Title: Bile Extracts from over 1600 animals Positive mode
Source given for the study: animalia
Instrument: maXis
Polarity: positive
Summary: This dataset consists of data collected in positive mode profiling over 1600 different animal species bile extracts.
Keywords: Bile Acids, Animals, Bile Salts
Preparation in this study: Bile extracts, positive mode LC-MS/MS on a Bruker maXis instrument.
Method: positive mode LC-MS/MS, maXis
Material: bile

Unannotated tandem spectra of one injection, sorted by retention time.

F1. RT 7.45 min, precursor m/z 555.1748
Product m/z            Relative intensity (%)
404.1653               100
301.2105               90
555.1738               44
405.1668               28
302.2090               10
406.1617               6
504.3107               5
331.2168               5
553.3610               5
552.4080               3
332.2151               3
365.0655               3
406.1143               3
184.0745               2

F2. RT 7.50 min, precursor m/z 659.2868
Product m/z            Relative intensity (%)
659.2864               100
657.4321               61
656.4362               17
457.2580               16
335.2363               10
331.2234               9
209.1191               8
333.2384               8
381.1869               8
528.3178               7
472.3517               7
335.2635               7
657.3022               7
625.3976               6

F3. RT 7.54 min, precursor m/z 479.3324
Product m/z            Relative intensity (%)
479.3303               100
225.1095               64
211.0941               23
183.0595               17
477.3173               16
226.1164               16
477.3447               12
195.0640               7
185.0711               6
198.0827               6
476.3447               6
212.1034               6
197.0714               5
135.0837               5

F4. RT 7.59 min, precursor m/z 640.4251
Product m/z            Relative intensity (%)
506.3260               100
507.3228               44
381.3200               36
175.1504               24
250.1133               23
640.4301               21
382.3158               20
126.0227               20
201.1646               17
135.1110               15
215.1800               14
109.0957               13
161.1280               13
330.1689               12

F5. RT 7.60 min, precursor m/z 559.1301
Product m/z            Relative intensity (%)
559.1281               100
281.1363               62
267.1200               27
379.3002               8
504.3084               7
505.3210               7
147.1161               6
301.0666               6
557.3279               6
145.1016               5
557.3703               5
300.0739               5
269.1821               5
95.0846                5

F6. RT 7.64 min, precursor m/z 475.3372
Product m/z            Relative intensity (%)
195.0983               100
475.3397               34
473.3189               17
196.1029               13
211.0965               9
319.1981               8
209.0616               8
223.1363               7
183.0646               6
179.1286               5
109.0979               5
320.1922               5
209.1181               5
221.1113               5

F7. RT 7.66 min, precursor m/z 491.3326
Product m/z            Relative intensity (%)
197.0781               100
211.0940               49
491.3283               31
209.1190               15
489.3597               15
225.1133               10
212.0932               9
223.0927               6
181.0878               6
489.3080               6
264.2444               6
210.1180               6
294.2365               5
317.2090               5

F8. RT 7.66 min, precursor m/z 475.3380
Product m/z            Relative intensity (%)
195.1000               100
475.3421               27
196.1010               10
135.1188               6
319.2296               5
223.1353               5
183.0612               5
270.1911               4
181.0464               4
203.1383               4
303.2417               4
209.0749               4
189.1131               3
133.1059               3

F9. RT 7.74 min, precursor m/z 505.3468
Product m/z            Relative intensity (%)
225.1095               100
226.1144               12
505.3474               11
239.1252               11
253.1409               10
209.0776               7
211.0894               4
333.2177               3
240.1308               3

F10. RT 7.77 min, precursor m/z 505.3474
Product m/z            Relative intensity (%)
225.1101               100
211.0935               71
226.1138               12
212.1007               10
505.3517               8
239.1247               6
209.0815               3
253.1360               3
213.1008               2
135.1160               2

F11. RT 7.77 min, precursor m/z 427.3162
Product m/z            Relative intensity (%)
427.3177               100
173.1388               4
425.3030               4
109.0804               4
279.2751               4
109.0970               3
184.0766               3
425.2410               3
145.1067               3
149.1327               3
110.1056               3
269.2061               3
113.0850               3
153.0784               3

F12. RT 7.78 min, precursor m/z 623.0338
Product m/z            Relative intensity (%)
540.0030               100
623.0322               91
477.9850               43
558.0172               36
475.9940               23
393.9718               21
455.9953               20
331.9526               16
457.9829               15
413.9796               13
415.9720               13
541.0156               10
289.9403               10
351.9596               9

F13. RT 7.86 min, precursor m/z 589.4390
Product m/z            Relative intensity (%)
589.4390               100
337.2318               55
309.1895               50
319.2199               30
587.3943               30
397.3113               19
293.2014               18
335.2264               14
338.2384               13
337.1653               13
413.2986               12
311.1362               12
291.1666               11
292.1776               9

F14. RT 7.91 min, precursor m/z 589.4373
Product m/z            Relative intensity (%)
589.4398               100
309.2011               42
587.4225               36
309.1646               33
291.1907               27
337.2298               25
307.1891               25
295.1462               22
335.2220               20
310.2057               18
293.2103               17
470.3195               17
319.2320               14
586.4016               14

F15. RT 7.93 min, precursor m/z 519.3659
Product m/z            Relative intensity (%)
239.1250               100
225.1090               63
240.1265               18
226.1178               8
267.1573               8
253.1408               7
379.2898               7
119.0515               6
184.0784               5
145.0975               5
208.1379               4
193.1231               4
317.2334               4
215.1850               4

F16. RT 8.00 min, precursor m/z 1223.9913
Product m/z            Relative intensity (%)
423.3198               100
424.3232               34
441.3340               34
442.3334               14
464.3476               8
465.3545               5
425.2992               5
425.3344               4
441.2211               3
424.2451               3
443.3079               3
823.6718               2
423.1484               2
504.3032               2

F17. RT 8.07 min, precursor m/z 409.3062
Product m/z            Relative intensity (%)
409.3040               100
184.0737               18
121.1013               5
296.0760               5
407.3188               5
97.0651                4
367.3209               4
393.3584               4
187.0573               4
264.2234               4
259.2208               4

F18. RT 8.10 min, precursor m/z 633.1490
Product m/z            Relative intensity (%)
633.1509               100
631.4570               6
631.4253               6
225.0625               4
301.0587               4
355.0757               3
357.0610               3
223.0616               3
356.0609               3
299.0605               3
361.0297               3
285.0108               3
287.0109               3
227.0278               2

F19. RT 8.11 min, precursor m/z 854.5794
Product m/z            Relative intensity (%)
504.3115               100
520.3096               26
506.3279               26
505.3100               22
379.3015               18
502.3043               18
852.4958               17
184.0746               15
578.3198               12
503.2962               12
584.2932               12
504.2191               11
269.1965               9
380.3033               8

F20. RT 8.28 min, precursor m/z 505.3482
Product m/z            Relative intensity (%)
211.0944               100
209.1174               18
209.0925               15
212.0995               14
239.1239               12
503.3698               10
159.1187               8
210.1218               6
381.3212               6
135.1144               5
225.1124               5
105.0742               5
337.1332               5
149.1236               4

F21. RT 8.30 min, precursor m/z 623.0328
Product m/z            Relative intensity (%)
540.0048               100
623.0348               84
477.9932               45
558.0148               36
393.9697               34
455.9855               24
475.9943               24
413.9753               22
415.9715               17
331.9583               15
351.9614               12
287.9501               10
621.4612               9
620.4623               9

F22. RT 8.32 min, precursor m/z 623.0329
Product m/z            Relative intensity (%)
540.0062               100
623.0305               79
477.9883               41
558.0207               41
393.9675               26
475.9880               24
455.9897               21
415.9718               19
413.9788               14
331.9539               12
541.0052               11
351.9607               10
621.4386               8
287.9425               7

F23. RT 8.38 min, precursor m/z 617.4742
Product m/z            Relative intensity (%)
337.2321               100
319.2227               86
617.4684               86
615.4631               58
335.2160               56
540.0131               24
338.2296               24
339.2417               20
477.9903               19
195.0982               19
539.9822               17
211.1013               14
393.9790               13
321.2397               13

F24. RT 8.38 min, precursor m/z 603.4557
Product m/z            Relative intensity (%)
603.4594               100
323.2122               21
601.4484               21
307.1859               18
321.2020               17
305.2192               17
337.2383               15
351.2411               12
335.2141               12
333.1897               9
333.2536               9
319.2253               9
309.2083               8
601.3544               8

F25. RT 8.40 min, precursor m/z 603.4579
Product m/z            Relative intensity (%)
603.4573               100
351.2429               24
601.4497               19
323.2156               18
333.2445               11
321.2029               8
601.4018               8
305.1957               7
337.2325               7
335.1786               7
311.2131               6
335.2167               6
307.1865               6
352.2491               6

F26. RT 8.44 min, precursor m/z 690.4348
Product m/z            Relative intensity (%)
528.3106               100
148.0054               66
529.3151               38
546.3226               19
687.4717               13
303.2303               12
529.2642               11
565.4387               10
529.2277               10
159.1140               9
688.4464               9
530.3242               9
397.2211               8
409.2444               8

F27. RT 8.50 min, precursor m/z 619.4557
Product m/z            Relative intensity (%)
540.0060               100
558.0121               35
617.4639               34
477.9821               32
393.9738               30
475.9941               24
455.9859               24
415.9744               19
413.9810               19
351.9637               18
337.2350               14
331.9561               11
541.0114               10
319.2232               9

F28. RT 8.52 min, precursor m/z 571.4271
Product m/z            Relative intensity (%)
291.1911               100
319.2238               88
571.4289               26
320.2288               20
321.2076               18
569.3727               18
292.2002               17
292.1768               16
293.1998               16
307.1883               9
291.1203               8
319.1501               8
187.1151               8
315.1845               8

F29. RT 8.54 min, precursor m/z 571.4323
Product m/z            Relative intensity (%)
291.1936               100
319.2224               62
320.2279               30
571.4294               14
279.1598               13
291.1416               12
95.0899                12
145.1037               11
292.2004               11
317.2072               10
293.1976               9
569.4182               8
295.2050               8
317.2371               8

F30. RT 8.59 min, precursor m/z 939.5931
Product m/z            Relative intensity (%)
939.5964               100
937.5621               3
937.6194               2
504.2910               1
504.3247               1
507.3279               1
639.4244               1
661.4096               1
528.2943               1
184.0694               1
219.1760               1
379.3127               1
126.0198               1
882.5163               1

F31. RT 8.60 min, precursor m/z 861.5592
Product m/z            Relative intensity (%)
526.2939               100
544.3018               71
527.3029               61
415.1704               56
148.0011               50
842.5492               38
545.3080               35
471.2359               35
843.5746               35
528.2795               27
562.3196               27
580.3140               25
542.2911               24
563.3241               22

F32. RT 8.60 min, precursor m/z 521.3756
Product m/z            Relative intensity (%)
225.1085               100
253.1426               75
519.3807               73
298.3394               33
221.1200               29
403.3220               27
207.1843               25
270.3181               22
335.2467               21
519.2401               21
107.0659               20
155.1019               19
122.0569               18
361.2678               18

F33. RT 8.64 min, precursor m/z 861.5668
Product m/z            Relative intensity (%)
526.2973               100
527.3026               54
544.3036               48
148.0013               44
545.3060               38
562.3227               31
842.5616               30
528.3036               28
562.2861               22
529.3147               21
843.5513               20
184.0708               19
504.3362               19
859.1829               17

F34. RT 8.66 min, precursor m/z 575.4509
Product m/z            Relative intensity (%)
293.2102               100
295.2290               36
319.2216               36
321.2422               29
573.4443               21
295.1882               17
294.2082               14
291.1922               12
303.2281               10
307.1958               9
281.1726               8
573.3679               8
292.2057               8
323.2505               7

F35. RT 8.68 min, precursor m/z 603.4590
Product m/z            Relative intensity (%)
603.4581               100
333.2320               57
601.4704               30
601.4307               26
309.2066               21
323.2132               21
305.2020               17
293.2082               16
337.2305               15
321.2374               14
307.1963               11
335.2172               11
351.2516               11
309.1775               9

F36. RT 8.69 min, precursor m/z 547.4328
Product m/z            Relative intensity (%)
253.1409               100
293.2117               10
254.1436               10
545.4150               9
291.1889               9
149.1373               4
289.1775               4
317.2491               4
225.1083               3
253.0410               3
281.1523               3
109.1045               3
292.1830               3
319.2415               3

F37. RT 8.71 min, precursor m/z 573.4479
Product m/z            Relative intensity (%)
293.2075               100
573.4512               52
319.2225               41
294.2135               21
295.2183               17
320.2231               13
321.2383               11
571.4278               9
291.1811               8
319.1818               7
317.1969               6
293.1446               6
247.2372               4
149.1296               4

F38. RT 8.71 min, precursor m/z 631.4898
Product m/z            Relative intensity (%)
631.4917               100
351.2475               38
333.2383               28
629.4655               21
335.2195               17
337.2356               14
349.2344               13
352.2569               11
319.2281               10
628.4682               8
337.2043               8
629.3962               8
317.2070               6
336.2008               5

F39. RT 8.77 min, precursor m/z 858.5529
Product m/z            Relative intensity (%)
526.2908               100
544.3077               52
148.0060               48
562.3223               43
527.3039               25
528.3033               23
319.2256               16
504.3056               15
545.3055               15
578.3138               14
560.3051               13
855.5519               13
842.5573               13
546.3163               11

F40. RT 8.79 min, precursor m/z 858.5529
Product m/z            Relative intensity (%)
526.2993               100
148.0044               65
544.3083               64
528.3065               33
562.3021               31
527.2994               28
858.5463               20
578.3080               17
842.5667               16
504.2949               15
563.3283               14
546.3200               14
856.5268               13
840.5355               13

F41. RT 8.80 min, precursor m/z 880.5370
Product m/z            Relative intensity (%)
880.5323               100
584.3042               40
585.3289               29
544.3201               22
584.2349               14
184.0661               13
504.3199               12
485.3640               12
526.2971               11
528.3012               11
148.0047               9
218.9178               9
584.1663               9
586.2981               9

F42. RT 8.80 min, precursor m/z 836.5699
Product m/z            Relative intensity (%)
504.3116               100
379.3021               25
505.3071               22
184.0718               17
253.1930               14
148.0033               13
380.2889               12
504.2188               11
584.2980               11
506.3317               10
145.0994               10
526.2935               10
520.2916               8
396.2152               7

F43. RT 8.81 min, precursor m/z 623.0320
Product m/z            Relative intensity (%)
540.0067               100
623.0316               69
477.9823               33
558.0269               23
393.9715               22
475.9964               21
413.9817               20
415.9731               18
455.9877               18
331.9528               13
351.9632               12
541.0061               12
289.9437               10
621.4398               9

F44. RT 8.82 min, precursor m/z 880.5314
Product m/z            Relative intensity (%)
880.5374               100
584.3022               27
527.3002               11
585.2569               10
526.2873               10
878.4638               10
562.3123               7
250.1099               7
544.3166               7
709.5655               6
602.2867               6
289.1745               6
462.3172               6
617.2689               6

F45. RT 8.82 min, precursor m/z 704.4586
Product m/z            Relative intensity (%)
528.3149               100
148.0045               75
529.3145               41
452.3110               26
546.3139               23
184.0734               22
704.4485               22
451.2949               12
530.3082               11
702.5099               10
701.4902               10
528.1896               10
701.4429               10
477.2994               10

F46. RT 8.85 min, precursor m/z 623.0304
Product m/z            Relative intensity (%)
540.0076               100
623.0320               93
477.9913               37
475.9918               36
393.9725               26
558.0212               25
331.9544               18
455.9832               18
413.9737               15
541.0131               10
457.9837               9
289.9482               9
351.9658               9
621.4337               8

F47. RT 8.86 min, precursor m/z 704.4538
Product m/z            Relative intensity (%)
528.3148               100
148.0061               77
529.3118               50
546.3204               26
704.4642               25
702.4958               24
579.4418               15
184.0789               14
529.2678               13
564.3408               12
529.2444               12
701.5330               12
547.3076               11
398.3156               10

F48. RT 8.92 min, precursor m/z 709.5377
Product m/z            Relative intensity (%)
709.5370               100
453.2932               45
707.5204               16
455.3067               11
454.3010               11
451.2900               6
707.4470               4
321.2424               4
541.3344               3
452.2919               3
279.2186               3
319.2145               3
393.2765               3
529.3124               3

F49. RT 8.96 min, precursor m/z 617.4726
Product m/z            Relative intensity (%)
617.4747               100
615.4528               17
321.2026               13
351.2544               11
540.0057               10
349.2351               8
615.5024               8
307.1891               7
477.9940               6
323.2191               5
539.9788               5
351.1908               5
333.2216               5
371.9628               5

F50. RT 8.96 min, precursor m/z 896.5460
Product m/z            Relative intensity (%)
526.2918               100
544.3049               53
562.3127               44
527.3028               34
896.5340               33
148.0049               32
545.3159               27
563.3156               22
878.5294               20
528.3015               14
894.6266               12
878.4788               11
526.2120               10
544.2301               10

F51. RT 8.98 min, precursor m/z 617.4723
Product m/z            Relative intensity (%)
617.4684               100
351.2516               34
323.2191               24
321.2035               16
349.2208               14
615.4705               11
540.0041               9
352.2464               8
337.2369               5
135.1196               5
322.2101               5
615.3897               5
333.2186               4
324.2136               4

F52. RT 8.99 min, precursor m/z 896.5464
Product m/z            Relative intensity (%)
526.2950               100
544.3080               76
148.0054               58
896.5432               43
562.3038               30
527.2914               25
545.2999               24
528.2858               12
563.2950               11
880.5305               10
878.4278               9
878.5067               9
893.5700               8
274.2595               7

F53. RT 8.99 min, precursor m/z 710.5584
Product m/z            Relative intensity (%)
454.3225               100
710.5633               82
455.3316               34
453.2978               32
456.3295               4
708.5242               4
708.4800               4
123.1162               4
451.2879               3
707.4905               3
452.2840               3
357.2303               3
163.1516               3
349.2362               3

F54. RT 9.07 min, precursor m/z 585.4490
Product m/z            Relative intensity (%)
291.1943               100
319.2222               64
585.4446               22
292.1992               18
320.2284               15
583.4160               10
293.2092               7
319.1318               6
307.2219               6
289.1770               6
307.1938               4
321.2262               3
360.2457               3
172.1151               3

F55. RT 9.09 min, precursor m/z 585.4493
Product m/z            Relative intensity (%)
291.1924               100
319.2211               63
292.1953               26
320.2300               19
585.4484               14
321.2325               6
317.2043               6
331.1816               4
583.4348               4
320.1941               4
320.1723               3
583.4749               3
307.2069               3
193.0838               3

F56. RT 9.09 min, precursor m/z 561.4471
Product m/z            Relative intensity (%)
293.2072               100
561.4495               85
559.4378               27
303.1906               15
305.1673               12
294.2016               11
559.3902               9
306.2053               8
307.1985               8
147.9979               8
237.1286               8
559.5126               8
105.0659               7
427.1067               7

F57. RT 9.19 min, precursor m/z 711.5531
Product m/z            Relative intensity (%)
455.3143               100
711.5543               78
456.3149               21
709.5300               9
708.5303               7
453.2977               7
455.2231               6
597.4412               6
457.3260               5
454.3067               5
709.4189               3
295.1933               3
456.2037               3
407.3071               3

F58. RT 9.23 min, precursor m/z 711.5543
Product m/z            Relative intensity (%)
711.5544               100
455.3122               99
456.3220               28
453.2963               6
455.1951               5
454.3165               5
709.4426               5
709.5212               5
430.3195               5
456.2329               4
708.4907               4
453.2568               3
457.3344               3
458.3263               3

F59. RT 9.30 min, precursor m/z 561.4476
Product m/z            Relative intensity (%)
561.4465               100
305.2070               62
333.2359               19
306.2104               17
559.4426               11
559.3965               10
303.1936               9
307.2232               8
334.2315               6
333.1441               6
437.1833               5
559.1169               5
330.8419               4
401.3042               4

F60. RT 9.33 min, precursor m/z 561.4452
Product m/z            Relative intensity (%)
561.4449               100
305.2075               74
306.2093               12
559.4152               7
307.2055               6
333.2328               6
303.1864               5
293.2132               4
308.2241               3
305.1276               3
289.2196               3
217.1896               3
260.1122               3
294.1062               3

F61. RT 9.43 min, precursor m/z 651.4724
Product m/z            Relative intensity (%)
321.2420               100
322.2409               24
317.2384               20
265.2739               15
648.5060               13
651.4691               12
264.2533               11
649.4458               10
357.1989               8
299.1933               8
357.1708               8
279.2378               8
615.5148               8
616.5037               7

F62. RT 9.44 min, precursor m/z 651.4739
Product m/z            Relative intensity (%)
321.2384               100
317.2484               18
648.5237               17
649.4785               16
649.5282               12
264.2694               11
322.2473               11
225.1184               11
649.4489               10
357.2243               10
616.4873               9
615.5031               8
317.2190               8
359.2252               8

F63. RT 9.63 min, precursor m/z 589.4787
Product m/z            Relative intensity (%)
589.4772               100
333.2363               82
334.2422               18
335.2363               13
331.2222               10
299.1941               7
587.4325               6
587.4832               4
216.9246               3
587.3386               3
555.4288               3
333.1498               3
334.1387               3
184.8864               3

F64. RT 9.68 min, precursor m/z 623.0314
Product m/z            Relative intensity (%)
623.0311               100
555.4357               87
540.0070               41
301.2062               34
556.4396               27
299.1986               26
477.9948               25
158.9657               18
621.4974               16
299.1298               14
557.9871               13
226.9538               13
216.9274               12
556.3908               12

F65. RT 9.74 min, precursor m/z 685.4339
Product m/z            Relative intensity (%)
685.4338               100
685.1587               1

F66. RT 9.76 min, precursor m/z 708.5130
Product m/z            Relative intensity (%)
495.2645               100
551.3323               77
607.3921               48
496.2706               40
663.4551               38
552.3196               25
607.2668               19
608.3813               17
439.2182               14
439.1878               13
551.2368               11
200.9535               10
552.2482               10
553.3475               9

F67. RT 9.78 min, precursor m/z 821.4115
Product m/z            Relative intensity (%)
685.4354               100
686.4352               45
686.3724               14
687.4362               11
148.0054               9
528.3127               6
325.2247               5
686.1659               3
301.2053               3
800.5407               3
152.9773               3
158.1656               3
247.0858               3
427.1355               3

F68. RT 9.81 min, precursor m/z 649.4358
Product m/z            Relative intensity (%)
325.2120               100
301.2096               85
326.2145               21
302.2124               17
647.5116               9
326.1618               5
581.4514               4
277.1643               3
327.2206               3
302.1409               3
325.1220               3
327.1855               3
177.0691               2
603.4199               2

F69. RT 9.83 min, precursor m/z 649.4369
Product m/z            Relative intensity (%)
325.2122               100
301.2104               66
326.2123               25
301.1701               12
297.1741               10
329.2410               9
325.1156               8
647.5286               7
302.2146               4
327.2166               4
647.4724               4
325.0779               4
298.1838               3
646.5164               3

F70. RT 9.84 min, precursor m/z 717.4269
Product m/z            Relative intensity (%)
325.2117               100
301.2080               34
326.2077               21
329.2448               11
297.1693               11
325.1418               7
715.5417               7
302.2101               7
436.3156               5
216.9238               5
437.3070               5
226.9500               5
327.2215               5
321.2458               5

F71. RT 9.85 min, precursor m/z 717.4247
Product m/z            Relative intensity (%)
325.2065               100
301.2096               76
326.2155               35
302.2139               22
329.2418               9
297.1598               8
302.1384               8
715.5648               8
461.3189               6
160.0305               6
302.1792               6
216.9219               6
330.2343               5
226.9603               5

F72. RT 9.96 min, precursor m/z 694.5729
Product m/z            Relative intensity (%)
438.3333               100
694.5671               37
439.3359               24
437.2845               9
158.9644               7
216.9224               7
226.9520               6
134.9983               5
301.2152               4
436.3180               4
218.9194               4
326.2209               4
555.4399               4
569.4488               4

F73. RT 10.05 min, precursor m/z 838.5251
Product m/z            Relative intensity (%)
838.5246               100
582.2793               22
226.9500               21
584.2928               13
836.5035               11
585.2977               9
583.2449               7
583.2759               7
586.3049               6
281.1560               5
430.9090               5
568.3032               5
583.2017               5
461.1713               5

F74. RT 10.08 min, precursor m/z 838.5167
Product m/z            Relative intensity (%)
838.5266               100
582.2732               16
226.9502               13
584.2975               12
583.2853               8
836.5037               7
582.2141               5
362.9244               5
580.2574               4
703.5217               3
568.3059               3
585.2975               3
584.1649               3
340.9073               3

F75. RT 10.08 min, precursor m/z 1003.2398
Product m/z            Relative intensity (%)
1003.2505              100
355.0710               22
299.0621               16
371.1046               13
356.0787               11
357.0717               10
360.0239               10
226.9501               9
300.0679               9
372.1011               9
361.0234               9
359.0322               8
216.9234               8
430.0705               7

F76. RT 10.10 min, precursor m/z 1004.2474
Product m/z            Relative intensity (%)
1004.2401              100
838.5293               16
226.9510               14
356.0573               13
357.0661               12
498.9000               9
169.0509               8
430.8862               8
223.0628               8
360.9983               7
355.0616               7
299.0659               6
429.0904               6
361.0290               6

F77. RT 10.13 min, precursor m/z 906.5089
Product m/z            Relative intensity (%)
838.5207               100
839.5463               40
839.5009               39
226.9460               27
840.5148               25
841.5322               18
836.5137               14
838.4105               14
430.9164               13
837.5123               10
838.3604               9
216.9330               7
841.4597               6
583.2854               6

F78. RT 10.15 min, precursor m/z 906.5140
Product m/z            Relative intensity (%)
838.5208               100
839.5349               37
226.9518               28
840.5311               18
836.5234               10
362.9171               8
839.3826               7
838.3092               7
837.5172               6
904.5158               6
294.9567               6
841.5450               5
836.4678               5
337.1065               5

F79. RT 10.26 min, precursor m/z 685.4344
Product m/z            Relative intensity (%)
685.4305               100
359.0139               12
407.3224               10
158.9608               8
357.0726               8
429.0910               7
430.0922               7
168.0576               6
190.9675               6
149.1318               6
360.0325               6
349.2245               6
431.0736               6
247.0880               5

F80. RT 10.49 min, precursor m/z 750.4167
Product m/z            Relative intensity (%)
709.3776               100
711.3915               85
710.3885               53
712.3880               15
712.3474               12
226.9590               9
710.2957               8
709.2233               5
267.1176               5
355.9277               5
693.3651               4
747.5757               4
321.1332               4
170.9494               4

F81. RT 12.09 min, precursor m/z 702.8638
Product m/z            Relative intensity (%)
226.9512               100
158.9648               50
294.9297               13
362.9236               7
497.0102               5
175.9408               4
418.9925               4
172.0360               3

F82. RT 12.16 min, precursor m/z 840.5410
Product m/z            Relative intensity (%)
840.5418               100
838.5286               46
226.9536               43
584.3004               40
585.3143               15
362.9303               10
582.2784               10
294.9412               10
568.2994               6
528.3164               6
838.3725               6
586.2993               5
430.9145               5
560.3122               5

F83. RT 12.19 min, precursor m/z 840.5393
Product m/z            Relative intensity (%)
840.5389               100
584.2970               50
838.5258               21
585.3014               17
226.9514               16
586.2974               5
582.2803               5
362.9310               4
430.9086               4
294.9403               3
568.3110               2
528.3123               2
158.9633               2
583.2924               1

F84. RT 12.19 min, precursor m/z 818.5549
Product m/z            Relative intensity (%)
526.2979               100
148.0028               82
544.3038               50
527.2982               40
818.5588               35
693.5471               22
528.3137               21
545.3166               20
562.3111               20
800.5436               14
560.3030               11
226.9509               10
578.3024               10
546.3094               9

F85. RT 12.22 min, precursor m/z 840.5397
Product m/z            Relative intensity (%)
840.5382               100
226.9515               72
584.2985               52
362.9223               21
585.2991               19
430.9117               17
158.9631               9
838.5223               8
586.3000               7
294.9372               5
498.8930               3
227.9528               2
228.9551               2
566.8947               2

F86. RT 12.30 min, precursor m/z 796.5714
Product m/z            Relative intensity (%)
504.3118               100
379.3020               57
505.3128               41
184.0712               41
253.1952               22
506.3061               19
226.9467               19
380.3099               15
126.0249               14
255.1989               14
213.1625               10
505.2616               10
252.0980               9
611.4500               9

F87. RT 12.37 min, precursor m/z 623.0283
Product m/z            Relative intensity (%)
623.0304               100
540.0054               91
477.9874               55
558.0157               32
475.9943               26
393.9663               24
455.9832               19
413.9646               17
541.0059               14
289.9467               11
415.9717               10
269.9377               9
351.9483               8
353.9561               6

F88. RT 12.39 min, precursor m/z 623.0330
Product m/z            Relative intensity (%)
540.0065               100
623.0300               84
477.9888               42
558.0150               28
455.9870               20
475.9921               19
393.9715               17
413.9698               12
351.9596               12
415.9695               10
541.0123               9
331.9498               9
457.9851               8
349.9626               7

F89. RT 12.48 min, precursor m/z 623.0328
Product m/z            Relative intensity (%)
623.0320               100
540.0058               92
477.9894               42
558.0167               34
475.9953               26
393.9690               22
455.9875               19
413.9751               18
415.9779               15
331.9542               13
541.0093               10
351.9633               10
289.9410               9
333.9470               7

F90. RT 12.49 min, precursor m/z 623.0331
Product m/z            Relative intensity (%)
540.0052               100
623.0345               89
477.9922               37
558.0172               34
393.9693               28
455.9870               26
475.9891               22
413.9766               16
541.0071               16
415.9730               14
331.9521               11
289.9433               10
351.9587               9
457.9827               7

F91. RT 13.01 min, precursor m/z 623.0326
Product m/z            Relative intensity (%)
540.0054               100
623.0336               83
558.0147               36
477.9874               36
393.9725               24
475.9913               19
455.9857               18
415.9729               14
413.9751               12
541.0085               12
331.9565               11
351.9587               8
457.9800               6
289.9421               6

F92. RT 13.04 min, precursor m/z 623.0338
Product m/z            Relative intensity (%)
540.0062               100
623.0319               85
477.9899               43
558.0174               37
475.9938               26
393.9713               25
455.9885               22
413.9728               18
415.9709               15
331.9523               11
351.9623               11
541.0101               9
478.9953               7
289.9430               7

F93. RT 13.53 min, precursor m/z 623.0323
Product m/z            Relative intensity (%)
540.0062               100
623.0307               93
477.9880               38
558.0180               36
475.9945               27
455.9857               22
393.9713               21
413.9731               19
415.9749               17
331.9524               13
541.0088               13
351.9587               12
289.9451               10
353.9572               7

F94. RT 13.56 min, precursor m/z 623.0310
Product m/z            Relative intensity (%)
540.0054               100
623.0321               89
477.9891               37
558.0170               34
393.9677               25
475.9938               24
455.9859               22
415.9735               17
413.9787               17
331.9542               13
541.0049               12
289.9429               9
457.9841               9
351.9643               8
